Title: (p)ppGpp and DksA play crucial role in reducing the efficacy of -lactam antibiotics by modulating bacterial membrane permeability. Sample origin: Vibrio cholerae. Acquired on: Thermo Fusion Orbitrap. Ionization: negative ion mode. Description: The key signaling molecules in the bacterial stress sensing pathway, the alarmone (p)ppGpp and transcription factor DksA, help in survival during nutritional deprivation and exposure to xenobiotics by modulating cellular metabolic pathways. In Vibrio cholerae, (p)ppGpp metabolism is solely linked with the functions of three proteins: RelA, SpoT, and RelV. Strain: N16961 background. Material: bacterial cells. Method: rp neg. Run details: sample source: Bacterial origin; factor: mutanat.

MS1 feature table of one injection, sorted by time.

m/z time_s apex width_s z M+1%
734.8302 743 4.2e3 19 - -
172.8678 743 4.2e3 23 - -
496.8600 743 3.4e3 12 - -
494.8361 743 3.1e3 16 - -
588.8980 745 1.2e4 30 - -
485.8871 745 8.9e3 43 - -
553.8745 745 8.9e3 35 - -
244.9717 745 8.6e3 32 - -
718.8560 745 6.1e3 30 - -
317.9515 745 6.1e3 50 - -
543.8459 745 5.0e3 21 - -
146.9876 745 4.6e3 55 - -
408.8871 745 4.4e3 46 - -
250.1451 745 4.1e3 14 - -
90.7730 745 4.0e3 34 - -
192.9496 745 3.5e3 21 - -
452.9230 746 2.7e4 53 - -
154.9741 746 2.7e4 48 - -
510.8816 746 9.5e3 37 - -
254.9392 746 5.2e3 21 - -
724.8006 746 3.9e3 16 - -
708.8270 746 3.1e3 9 - -
132.8677 748 2.9e4 11 - -
401.9257 748 2.3e4 53 - -
136.8628 748 8.5e3 16 - -
486.9034 748 5.7e3 66 - -
166.9941 748 5.1e3 32 - -
367.9067 748 4.2e3 34 - -
159.9862 748 4.1e3 43 - -
385.9390 748 3.6e3 12 - -
537.9007 750 1.1e4 51 - -
428.8724 750 4.3e3 27 - -
272.9122 750 3.9e3 23 - -
91.0545 750 3.7e3 64 - -
512.8788 750 3.3e3 18 - -
201.9324 752 6.7e3 23 - -
173.5506 752 5.1e3 23 - -
605.8158 752 4.4e3 16 - -
185.1183 752 4.1e3 30 - -
657.8300 752 3.2e3 25 - -
91.0141 753 1.4e4 16 - -
172.9578 753 7.4e3 39 - -
605.8884 753 6.7e3 35 - -
434.8901 753 3.7e3 30 - -
271.9294 753 3.6e3 19 - -
184.9503 755 8.7e3 43 - -
469.9131 757 1.5e4 67 - -
90.9953 757 9.0e3 35 - -
114.9896 757 7.9e3 7 - -
222.9503 757 4.3e3 39 - -
502.8772 757 3.6e3 12 - -
96.9694 759 3.0e4 37 - -
280.9383 759 1.3e4 37 - -
132.0301 759 5.1e3 57 - -
367.9185 759 4.7e3 37 - -
149.0242 759 4.0e3 35 - -
136.9835 759 3.7e3 14 - -
130.9790 759 2.7e3 12 - -
554.8908 760 4.5e3 50 - -
248.9221 760 4.1e3 25 - -
315.9337 760 3.4e3 16 - -
385.9391 760 2.9e3 14 - -
112.9706 760 2.6e3 14 - -
136.8630 762 1.4e4 14 - -
219.9515 762 6.1e3 43 - -
181.9766 762 5.7e3 53 - -
134.8647 764 3.1e4 66 - -
202.9610 764 5.4e3 61 - -
164.9984 764 4.3e3 52 - -
203.9368 764 2.6e3 11 - -
114.9897 766 8.3e3 23 - -
289.9343 766 3.1e3 18 - -
143.1076 768 4.4e3 73 - -
90.9526 768 4.0e3 16 - -
352.9122 768 4.0e3 11 - -
200.0632 768 3.9e3 41 - -
152.9253 768 3.4e3 16 - -
150.9468 768 3.2e3 25 - -
303.8963 768 2.9e3 11 - -
660.8242 768 2.8e3 12 - -
96.9599 769 3.3e4 23 - -
136.8630 769 1.6e4 43 - -
90.9933 769 1.6e4 25 - -
90.9942 769 4.6e3 44 - -
172.8678 769 4.3e3 18 - -
364.8778 769 3.3e3 9 - -
131.9799 771 3.6e3 11 - -
270.9710 773 1.2e4 48 - -
242.9760 773 8.9e3 41 - -
320.9039 773 4.1e3 11 - -
444.8907 773 3.6e3 37 - -
617.2254 773 3.1e3 75 - -
299.9312 773 2.7e3 16 - -
192.9934 775 2.7e4 46 - -
595.6639 775 2.0e4 45 1 20
584.1743 775 4.1e3 16 - -
155.0712 775 3.2e3 27 - -
158.0458 775 2.6e3 19 - -
164.0352 776 3.3e3 11 - -
134.0471 778 2.7e4 53 - -
314.9140 778 4.7e3 61 - -
186.9295 778 3.9e3 16 - -
315.8777 778 2.7e3 16 - -
202.9184 778 2.6e3 11 - -
236.9365 778 2.6e3 18 - -
442.0527 780 4.2e3 62 - -
298.9436 780 3.4e3 43 - -
85.0293 780 2.7e3 9 - -
117.0191 782 2.5e4 28 - -
201.8893 782 6.3e3 25 - -
320.9534 782 4.9e3 45 - -
561.5406 784 6.6e3 43 - -
122.8940 784 3.3e3 22 - -
152.9253 784 2.8e3 7 - -
285.9433 784 2.7e3 9 - -
90.9926 785 1.4e4 12 - -
196.9439 785 1.3e4 52 - -
482.8999 785 4.7e3 19 - -
365.8850 785 4.3e3 46 - -
136.9097 785 4.0e3 46 - -
94.9948 785 3.7e3 16 - -
244.9856 785 3.0e3 18 - -
215.0099 785 2.9e3 11 - -
306.9242 785 2.9e3 16 - -
116.0351 787 2.7e4 80 - -
117.0191 787 2.6e4 13 - -
112.9991 787 1.5e4 92 - -
90.9954 787 1.1e4 25 - -
508.8766 787 3.2e3 16 - -
199.8994 787 3.1e3 16 - -
226.9948 787 2.6e3 14 - -
440.9119 789 3.5e3 32 - -
159.8938 789 3.0e3 20 - -
430.0115 791 4.3e3 25 - -
199.8495 791 3.3e3 13 - -
286.9189 792 4.2e3 29 - -
184.9159 792 3.8e3 23 - -
181.9472 792 3.5e3 23 - -
354.9454 792 3.4e3 14 - -
125.0243 792 3.3e3 11 - -
367.9185 792 3.0e3 11 - -
208.9365 794 1.2e4 16 - -
410.9354 794 4.3e3 41 - -
111.0086 794 3.4e3 50 - -
180.8996 796 3.5e4 7 - -
326.9035 796 3.5e4 7 - -
197.8898 796 3.5e4 7 - -
394.8910 796 2.6e4 7 - -
216.8771 796 2.2e4 7 - -
102.9486 796 2.1e4 7 - -
170.8708 796 2.0e4 7 - -
191.8551 796 1.8e4 7 - -
241.8992 796 1.5e4 7 - -
224.9089 796 1.5e4 14 - -
141.8680 796 1.4e4 11 - -
172.8678 796 1.4e4 9 - -
188.9331 796 1.4e4 9 - -
194.9243 796 1.3e4 7 - -
320.8865 796 1.2e4 14 - -
307.8563 796 1.1e4 9 - -
182.8966 796 9.2e3 13 - -
144.9432 796 6.8e3 11 - -
123.9463 796 6.4e3 9 - -
160.8437 796 5.4e3 29 - -
330.8995 796 3.7e3 29 - -
74.0245 796 3.4e3 14 - -
428.8714 796 2.8e3 22 - -
149.0243 798 5.4e3 30 - -
73.0293 798 3.8e3 53 - -
186.9340 798 3.4e3 18 - -
217.8501 798 3.1e3 22 - -
155.0349 798 2.5e3 14 - -
266.8511 798 2.3e3 13 - -
325.9066 800 4.1e3 14 - -
142.9750 800 3.3e3 9 - -
194.9886 800 2.5e3 16 - -
101.0242 802 3.4e4 96 - -
132.8677 802 3.4e4 32 - -
102.0195 803 2.3e4 73 - -
167.9730 803 5.0e3 23 - -
318.9298 803 4.4e3 39 - -
218.9317 803 3.5e3 34 - -
204.9934 805 3.8e3 39 - -
159.9818 805 3.6e3 23 - -
91.2347 805 3.2e3 27 - -
438.8738 805 3.0e3 14 - -
253.8269 805 2.9e3 20 - -
199.0976 807 4.8e3 87 - -
364.8963 807 3.0e3 19 - -
595.8599 807 2.9e3 16 - -
338.9164 809 4.1e3 39 - -
367.9067 809 3.7e3 14 - -
160.8926 809 2.7e3 22 - -
220.8453 810 3.5e3 29 - -
378.8967 810 2.9e3 27 - -
162.8390 812 3.4e4 23 - -
435.8573 812 2.7e3 21 - -
306.9442 812 2.7e3 14 - -
380.9003 814 2.9e3 25 - -
433.8371 814 2.8e3 11 - -
151.0399 814 2.7e3 21 - -
90.9926 816 1.6e4 19 - -
91.0136 816 9.7e3 18 - -
114.9896 816 7.5e3 21 - -
136.8629 816 7.5e3 21 - -
535.5863 816 4.7e3 11 - -
327.8595 816 3.9e3 25 - -
475.8376 816 3.2e3 25 - -
504.8647 816 2.6e3 27 - -
202.9610 817 3.9e3 16 - -
286.9190 817 3.3e3 19 - -
372.9017 817 3.3e3 16 - -
133.0141 817 3.0e3 34 - -
285.9431 817 3.0e3 30 - -
91.0544 817 3.0e3 19 - -
153.8685 817 2.4e3 7 - -
117.0192 819 2.9e4 41 - -
258.8192 819 4.1e3 23 - -
323.9279 819 3.5e3 39 - -
436.8773 819 3.4e3 14 - -
465.8092 819 3.0e3 18 - -
208.9366 821 1.1e4 25 - -
196.9439 821 9.9e3 11 - -
280.9399 821 4.6e3 28 - -
194.8557 821 3.9e3 30 - -
456.8789 821 3.1e3 23 - -
146.9316 823 3.6e3 14 - -
254.9171 825 3.8e3 34 - -
240.9029 825 3.2e3 36 - -
209.9355 825 2.6e3 14 - -
90.9924 826 1.2e4 14 - -
527.8721 828 3.9e3 21 - -
